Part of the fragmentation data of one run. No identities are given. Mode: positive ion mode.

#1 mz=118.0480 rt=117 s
{"m_z": [75.002,89.019,90.027,91.035,92.039,103.034,115.037,118.048],
 "RelativeIntensity": [2,23,12,100,11,4,5,39]}

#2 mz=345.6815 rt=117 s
{"m_z": [84.061,86.076,110.054,116.053,127.070,129.086,130.071,147.099,155.066,157.084,171.062,173.115,183.100,201.112,205.088,217.141,247.118,262.127],
 "RelativeIntensity": [14,48,24,24,29,24,14,24,65,33,23,29,81,100,27,13,16,31]}

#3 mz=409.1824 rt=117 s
{"m_z": [118.048,129.085,132.066,144.065,146.045,159.077,170.045,188.058,189.061,190.066,205.086],
 "RelativeIntensity": [3,2,3,6,20,6,2,100,11,3,11]}

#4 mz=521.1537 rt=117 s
{"m_z": [84.025,86.077,102.037,110.057,113.057,129.091,130.033,141.087,146.012,188.057,217.053,218.057,241.070,244.119,245.050,246.052,259.083,341.214],
 "RelativeIntensity": [12,16,12,4,5,5,9,5,100,8,38,6,17,9,18,5,30,5]}

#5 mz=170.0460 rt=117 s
{"m_z": [78.970,84.939,97.048,98.041,98.081,99.081,111.012,113.089,115.036,116.036,117.948,126.077,141.048,142.050,143.054,167.063,170.046],
 "RelativeIntensity": [2,5,2,2,5,3,2,2,100,4,3,3,3,18,3,4,30]}

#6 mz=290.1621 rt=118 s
{"m_z": [83.042,84.026,84.060,86.076,110.054,129.085,131.063,132.085,143.102,153.085,159.060,167.104,175.103,188.059,189.111,204.017,233.054,279.054],
 "RelativeIntensity": [17,26,32,54,38,25,17,53,100,11,11,14,12,18,31,11,11,21]}

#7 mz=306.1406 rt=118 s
{"m_z": [84.061,91.035,98.041,100.056,104.037,120.063,129.085,133.016,136.046,150.040,172.098,175.073,200.095,217.123,218.122,245.118,246.121,304.167],
 "RelativeIntensity": [9,10,16,9,11,12,52,8,28,8,10,16,10,51,8,100,16,24]}

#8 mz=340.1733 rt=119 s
{"m_z": [84.025,86.040,86.077,110.054,115.069,120.063,129.086,147.060,155.077,171.063,188.055,227.094,244.119,266.116,267.119,288.100,305.131,323.137],
 "RelativeIntensity": [29,23,31,100,25,42,19,31,29,17,20,25,18,51,19,23,25,50]}

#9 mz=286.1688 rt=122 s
{"m_z": [84.061,85.010,86.076,110.054,120.065,126.077,127.070,129.087,136.060,141.087,143.102,155.066,156.065,183.135,184.103,192.019,229.145,234.042],
 "RelativeIntensity": [70,14,18,20,28,19,100,25,23,21,36,70,15,25,14,14,47,14]}

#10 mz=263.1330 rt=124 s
{"m_z": [84.061,86.077,98.956,101.090,110.054,118.046,120.064,122.041,123.045,129.086,130.091,146.009,147.097,157.117,167.072,195.064,244.155,245.160],
 "RelativeIntensity": [16,100,5,6,8,8,28,6,10,21,7,6,11,6,13,17,20,8]}

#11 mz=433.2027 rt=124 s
{"m_z": [84.062,101.050,102.035,110.053,118.047,141.048,144.067,146.045,147.052,159.078,188.058,189.061,190.060,201.112,203.092,205.085,323.147,379.689],
 "RelativeIntensity": [5,3,5,8,3,3,14,25,5,4,100,11,3,3,6,21,4,3]}

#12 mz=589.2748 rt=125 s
{"m_z": [167.031,174.073,187.095,188.095,202.069,240.088,257.114,259.096,268.084,285.111,286.093,303.123,356.183,357.168,366.169,375.185,384.182,403.173],
 "RelativeIntensity": [6,6,100,6,51,8,9,9,10,78,23,46,6,7,7,11,24,6]}

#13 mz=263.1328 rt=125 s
{"m_z": [84.024,84.062,86.077,87.078,95.043,110.054,111.039,120.064,129.084,130.070,133.018,147.094,150.042,156.062,167.067,195.064,196.070,244.158],
 "RelativeIntensity": [10,19,100,5,4,10,4,11,7,5,8,6,8,4,23,23,6,10]}

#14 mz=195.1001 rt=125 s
{"m_z": [82.047,82.913,84.059,84.937,92.030,98.042,99.044,107.033,118.023,122.066,125.088,133.015,135.029,136.060,153.086,165.004,192.038,195.099],
 "RelativeIntensity": [4,5,8,4,5,100,10,18,4,4,5,5,34,6,9,4,5,60]}

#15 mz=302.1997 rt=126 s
{"m_z": [84.024,84.061,86.039,86.076,100.059,113.052,116.054,127.070,129.085,132.085,138.081,141.097,145.083,183.097,189.115,199.165,206.060,215.126],
 "RelativeIntensity": [20,10,6,100,8,15,7,9,11,7,6,6,24,9,7,6,6,6]}

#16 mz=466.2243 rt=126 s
{"m_z": [84.026,86.041,129.087,130.032,136.059,150.045,171.062,207.107,235.100,245.111,247.103,255.122,263.162,279.120,315.157,338.160,421.201,466.221],
 "RelativeIntensity": [16,22,27,17,28,21,27,22,19,29,20,18,18,20,16,99,56,100]}

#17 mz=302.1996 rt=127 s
{"m_z": [84.060,86.077,87.081,101.053,113.053,115.069,129.086,131.068,139.070,143.067,144.056,145.080,155.065,158.103,188.025,199.166,227.097,228.086],
 "RelativeIntensity": [29,100,10,15,20,9,24,8,8,15,6,7,8,9,7,11,8,6]}

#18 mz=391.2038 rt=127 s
{"m_z": [84.061,86.038,86.077,116.055,120.064,129.087,150.076,164.092,189.077,196.122,212.117,216.111,230.128,231.130,244.113,307.158,309.172,357.202],
 "RelativeIntensity": [13,16,55,13,31,18,35,42,28,24,34,31,100,12,16,23,88,16]}

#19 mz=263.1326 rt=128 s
{"m_z": [84.024,84.062,86.077,87.081,98.041,103.035,104.033,110.053,120.063,130.050,133.014,139.034,147.099,150.046,157.120,167.067,195.064,244.156],
 "RelativeIntensity": [13,24,100,4,4,3,5,5,6,3,5,3,3,9,4,8,3,4]}

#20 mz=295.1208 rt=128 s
{"m_z": [84.025,84.059,84.940,86.077,102.037,105.050,107.032,110.052,120.064,127.071,129.086,146.010,166.072,171.057,181.088,182.115,209.073,230.127],
 "RelativeIntensity": [50,7,11,9,15,8,17,34,100,7,9,11,19,7,10,10,6,9]}

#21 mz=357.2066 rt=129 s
{"m_z": [84.025,84.061,86.077,102.037,110.054,114.047,116.052,127.072,129.084,130.086,139.069,143.103,155.066,175.107,183.102,213.076,222.082,340.709],
 "RelativeIntensity": [26,21,49,23,27,16,18,16,35,21,17,19,100,19,19,17,14,15]}

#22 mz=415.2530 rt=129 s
{"m_z": [84.059,86.077,87.082,102.035,110.053,116.052,136.059,143.102,148.075,156.061,169.118,195.098,199.168,203.090,204.094,223.079,224.102,227.104],
 "RelativeIntensity": [29,91,19,18,24,17,24,15,14,16,18,30,19,100,21,17,14,19]}

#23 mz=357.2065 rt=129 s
{"m_z": [82.048,84.026,84.061,86.040,86.076,87.080,110.051,112.068,127.069,129.086,132.064,143.100,155.066,156.069,166.050,213.079,222.083,298.139],
 "RelativeIntensity": [19,18,66,19,100,30,20,20,54,35,20,21,85,23,25,17,18,17]}

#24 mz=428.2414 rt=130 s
{"m_z": [84.026,86.076,101.051,114.050,127.072,129.085,130.032,136.059,147.060,155.069,166.070,169.121,171.063,184.085,227.090,244.118,274.108,345.139],
 "RelativeIntensity": [32,27,24,100,23,82,60,34,64,24,43,35,37,25,30,90,27,24]}

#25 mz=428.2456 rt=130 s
{"m_z": [84.024,84.061,86.076,110.052,114.048,127.072,129.087,130.035,136.060,138.040,147.062,155.065,166.045,226.110,227.092,244.119,245.118,292.123],
 "RelativeIntensity": [17,44,35,20,80,14,26,16,15,14,90,14,14,23,13,100,21,12]}

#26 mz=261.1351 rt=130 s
{"m_z": [84.025,84.061,86.041,86.076,104.034,110.053,129.086,130.034,130.071,133.016,133.051,139.034,142.032,147.100,167.068,181.124,195.063,198.105],
 "RelativeIntensity": [27,17,7,100,8,12,12,12,6,10,6,8,6,7,17,5,18,6]}

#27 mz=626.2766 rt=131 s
{"m_z": [129.084,155.068,244.117,260.114,266.103,333.151,341.133,361.166,379.156,398.142,436.183,437.181,460.186,470.214,485.137,541.018,623.034,624.030],
 "RelativeIntensity": [21,28,17,14,23,35,15,15,14,15,33,33,14,25,17,21,100,30]}

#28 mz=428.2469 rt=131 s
{"m_z": [84.024,84.061,86.040,86.077,110.053,114.049,115.069,127.071,129.088,130.033,147.060,148.065,152.059,156.062,157.118,227.092,244.119,245.120],
 "RelativeIntensity": [10,15,8,38,12,51,12,10,11,28,79,9,7,9,23,7,100,23]}

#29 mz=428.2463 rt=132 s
{"m_z": [84.024,84.061,86.077,98.040,110.051,114.048,115.069,127.071,129.085,130.034,147.061,148.065,155.065,157.120,166.072,227.091,244.119,245.123],
 "RelativeIntensity": [7,5,19,3,3,13,4,3,5,27,52,3,4,11,3,13,100,10]}

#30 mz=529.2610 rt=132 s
{"m_z": [84.061,99.037,115.070,127.071,129.084,152.042,155.068,159.062,187.058,187.096,229.104,234.095,244.118,251.138,285.151,286.126,331.154,527.284],
 "RelativeIntensity": [30,16,24,31,16,16,31,34,73,100,16,22,43,17,15,16,27,15]}

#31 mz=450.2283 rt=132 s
{"m_z": [84.062,86.039,102.036,110.052,129.086,136.062,155.064,159.071,172.095,189.078,214.122,225.108,229.144,253.113,322.172,333.109,405.209,450.226],
 "RelativeIntensity": [35,36,21,32,21,21,35,24,26,22,27,34,33,32,55,24,70,100]}

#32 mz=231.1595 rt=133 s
{"m_z": [83.040,84.025,84.060,86.077,87.079,103.036,110.051,116.053,117.057,118.068,129.091,132.085,137.063,158.917,183.100,229.106],
 "RelativeIntensity": [2,29,9,100,7,3,4,83,8,4,2,8,2,2,4,2]}

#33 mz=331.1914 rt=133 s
{"m_z": [86.076,87.080,102.037,110.053,111.062,116.054,129.086,130.072,136.061,169.091,173.078,187.098,197.116,198.066,201.081,217.106,225.083,255.097],
 "RelativeIntensity": [100,14,15,47,16,18,32,21,15,17,35,15,17,21,19,15,16,18]}

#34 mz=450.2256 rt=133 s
{"m_z": [84.060,86.039,86.078,110.055,120.067,129.088,132.087,143.064,175.039,185.116,225.108,233.117,266.106,269.145,322.164,323.173,405.211,450.229],
 "RelativeIntensity": [17,31,26,35,15,16,16,21,14,14,19,16,17,15,38,17,46,100]}

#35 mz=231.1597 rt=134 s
{"m_z": [84.025,84.060,86.077,87.080,112.072,116.053,117.056,118.068,129.088,132.087],
 "RelativeIntensity": [9,10,94,7,2,100,6,5,2,15]}

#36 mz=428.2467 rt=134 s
{"m_z": [86.077,101.054,114.049,129.088,130.033,147.061,148.063,157.119,198.112,227.092,228.097,244.119,245.123],
 "RelativeIntensity": [13,2,3,3,8,50,2,13,3,14,2,100,9]}

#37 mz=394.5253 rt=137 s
{"m_z": [84.025,84.061,86.077,102.036,110.053,129.086,130.034,136.060,148.044,178.120,223.144,230.128,231.129,251.139,308.159,309.169,361.193,376.184],
 "RelativeIntensity": [33,29,21,29,100,29,32,17,31,18,66,22,18,30,16,19,30,16]}

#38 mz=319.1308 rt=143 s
{"m_z": [84.025,84.060,86.077,110.053,120.064,122.043,123.045,129.086,156.063,160.072,164.065,172.073,175.108,213.102,214.086,231.113,232.114,277.118],
 "RelativeIntensity": [5,22,19,36,28,100,9,22,15,6,7,10,5,5,15,58,9,15]}

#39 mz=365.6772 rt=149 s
{"m_z": [84.061,86.077,120.064,129.087,132.087,136.058,147.098,157.087,157.120,167.068,168.070,171.100,182.067,187.130,188.057,217.121,221.119,244.154],
 "RelativeIntensity": [42,86,68,57,18,29,45,21,18,74,17,27,17,18,29,35,27,100]}

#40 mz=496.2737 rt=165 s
{"m_z": [86.077,120.065,127.070,136.059,155.067,169.118,183.065,183.136,184.142,197.116,211.132,215.129,238.111,266.104,267.107,351.196,352.201,379.191],
 "RelativeIntensity": [11,9,7,10,12,9,20,100,14,8,7,8,18,100,17,80,22,7]}

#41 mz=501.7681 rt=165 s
{"m_z": [86.077,127.070,136.060,155.066,169.119,181.084,183.136,197.116,213.078,215.128,216.132,226.109,229.144,230.103,249.150,272.154,292.121,421.164],
 "RelativeIntensity": [11,9,34,9,10,8,5,9,3,28,4,4,100,10,12,7,9,4]}

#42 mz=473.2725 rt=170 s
{"m_z": [86.079,110.055,116.053,120.064,121.067,183.100,183.136,197.118,201.110,217.122,218.126,229.144,230.148,245.119,263.129],
 "RelativeIntensity": [5,2,2,16,3,2,8,3,3,33,3,100,12,12,3]}

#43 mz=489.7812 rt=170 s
{"m_z": [86.077,120.064,173.114,183.139,198.113,201.111,226.108,229.144,230.145,243.100,326.201,327.203,340.155,425.245,426.245,437.213,453.243,454.241],
 "RelativeIntensity": [24,7,45,6,8,8,42,100,12,7,64,7,61,16,7,7,29,7]}

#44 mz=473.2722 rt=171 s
{"m_z": [86.076,104.034,110.055,116.054,120.064,132.083,183.137,200.129,201.110,217.122,218.125,229.111,229.144,230.147,245.116,263.128,342.230,376.215],
 "RelativeIntensity": [10,3,3,2,13,4,10,2,5,37,7,3,100,13,12,5,2,3]}

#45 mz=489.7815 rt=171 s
{"m_z": [86.078,120.064,173.115,198.112,201.112,226.108,227.112,229.143,230.145,245.119,312.157,326.201,327.203,340.155,341.159,425.243,453.241,454.243],
 "RelativeIntensity": [19,12,48,10,8,43,8,100,13,6,6,57,6,70,10,17,24,10]}

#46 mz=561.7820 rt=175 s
{"m_z": [120.064,129.087,136.060,137.064,217.122,218.126,230.105,235.133,236.138,245.118,263.131,264.134,337.216,360.185,361.189,430.715,431.212,527.290],
 "RelativeIntensity": [13,5,100,8,54,10,10,55,11,21,23,6,5,17,10,10,5,7]}

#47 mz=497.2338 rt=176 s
{"m_z": [86.077,116.053,136.060,185.043,230.066,231.101,233.118,247.093,261.113,276.122,279.127,323.094,358.129,359.123,443.152,455.188,460.175,488.175],
 "RelativeIntensity": [22,100,63,15,25,12,41,25,19,10,14,11,34,27,12,10,13,16]}

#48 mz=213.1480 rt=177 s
{"m_z": [78.022,86.077,93.036,98.045,98.078,100.057,103.949,114.075,126.111,127.072,140.127,143.061,155.139,156.019,168.121,170.089,185.142,211.131],
 "RelativeIntensity": [4,28,4,5,7,15,5,17,4,9,100,4,8,4,12,9,6,4]}

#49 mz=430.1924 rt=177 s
{"m_z": [86.077,120.062,241.078,251.133,270.120,287.148,294.148,310.155,316.138,318.169,325.143,330.133,371.651,372.152,380.658,381.159,382.655,430.193],
 "RelativeIntensity": [33,8,8,6,9,12,6,48,22,6,7,11,9,6,100,51,6,50]}

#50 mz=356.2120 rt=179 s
{"m_z": [84.026,86.077,98.040,129.051,132.085,141.054,144.065,169.120,170.049,182.081,197.116,201.110,244.111,249.104,264.061,301.069,316.082,320.141],
 "RelativeIntensity": [44,100,32,44,44,14,14,15,22,22,74,18,14,15,20,15,15,42]}

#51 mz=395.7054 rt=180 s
{"m_z": [86.076,120.064,121.067,136.060,137.063,145.062,155.068,183.137,211.105,217.124,218.126,229.144,233.123,245.119,261.118,262.119,290.142,318.136],
 "RelativeIntensity": [50,46,37,100,20,15,46,23,16,71,29,60,34,76,58,25,32,26]}

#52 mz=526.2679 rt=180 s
{"m_z": [120.064,127.070,136.059,155.067,171.134,183.136,199.132,216.112,217.121,229.143,230.147,302.142,341.146,343.162,371.154,376.675,399.193,425.206],
 "RelativeIntensity": [10,16,10,27,13,8,9,10,19,100,9,14,14,13,10,10,9,26]}

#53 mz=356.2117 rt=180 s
{"m_z": [84.023,86.077,87.080,101.021,120.063,129.051,132.086,141.085,144.063,172.097,181.012,197.115,199.111,201.075,227.118,230.095,245.101,312.118],
 "RelativeIntensity": [23,100,16,12,18,30,18,13,18,74,16,20,17,12,13,15,14,12]}

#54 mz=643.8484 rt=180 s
{"m_z": [84.025,86.076,101.053,120.063,129.086,199.095,213.111,227.093,279.160,307.159,342.176,344.176,345.178,455.262,472.289,555.329,583.326,584.324],
 "RelativeIntensity": [12,31,17,19,18,28,12,38,13,23,28,100,13,28,13,13,56,15]}

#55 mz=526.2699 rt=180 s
{"m_z": [86.076,120.063,127.070,155.068,171.134,217.123,229.144,230.147,245.117,341.141,343.159,361.175,371.156,379.178,383.217,399.199,425.208,425.712],
 "RelativeIntensity": [10,9,10,25,11,25,100,13,10,17,14,10,18,9,10,16,8,11]}

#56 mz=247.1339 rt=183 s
{"m_z": [85.019,86.075,100.057,105.050,113.017,114.089,117.057,120.064,132.049,132.064,142.062,154.058,156.072,157.084,174.115,197.116,198.116,219.142],
 "RelativeIntensity": [7,7,7,10,19,3,4,100,4,8,6,5,7,7,59,10,6,4]}

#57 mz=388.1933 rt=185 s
{"m_z": [120.063,171.135,199.129,297.135,302.131,311.133,320.137,342.177,345.660,359.660,360.150,360.661,361.164,361.660,362.156,368.662,369.670,384.662],
 "RelativeIntensity": [27,100,14,26,13,23,33,13,26,13,22,14,12,30,17,46,19,20]}

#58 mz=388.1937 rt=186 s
{"m_z": [120.063,171.135,177.086,199.132,297.134,320.142,345.675,346.666,347.159,353.158,359.653,360.152,361.658,362.152,368.662,369.169,376.155,384.665],
 "RelativeIntensity": [43,100,27,25,20,64,24,33,20,17,18,26,61,28,72,34,18,40]}

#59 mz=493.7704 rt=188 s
{"m_z": [86.076,116.054,120.063,136.060,137.064,155.068,183.133,217.122,229.141,235.134,245.119,252.125,337.215,338.216,365.212,399.196,400.203,418.211],
 "RelativeIntensity": [30,100,21,46,21,46,22,43,15,41,50,19,53,21,32,38,16,18]}

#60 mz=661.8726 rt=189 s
{"m_z": [86.077,102.038,120.063,136.059,173.115,197.118,211.132,244.120,245.102,300.182,342.174,350.125,369.238,397.240,427.274,496.312,497.311,583.327],
 "RelativeIntensity": [22,11,16,9,8,11,8,10,100,9,12,8,8,15,8,24,9,30]}

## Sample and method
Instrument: maXis
Time: 72 h anaerobic incubation
Strain: Propionibacterium acnes HL001PA1
Run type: medium control
Medium: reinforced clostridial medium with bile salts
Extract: methanol
Method: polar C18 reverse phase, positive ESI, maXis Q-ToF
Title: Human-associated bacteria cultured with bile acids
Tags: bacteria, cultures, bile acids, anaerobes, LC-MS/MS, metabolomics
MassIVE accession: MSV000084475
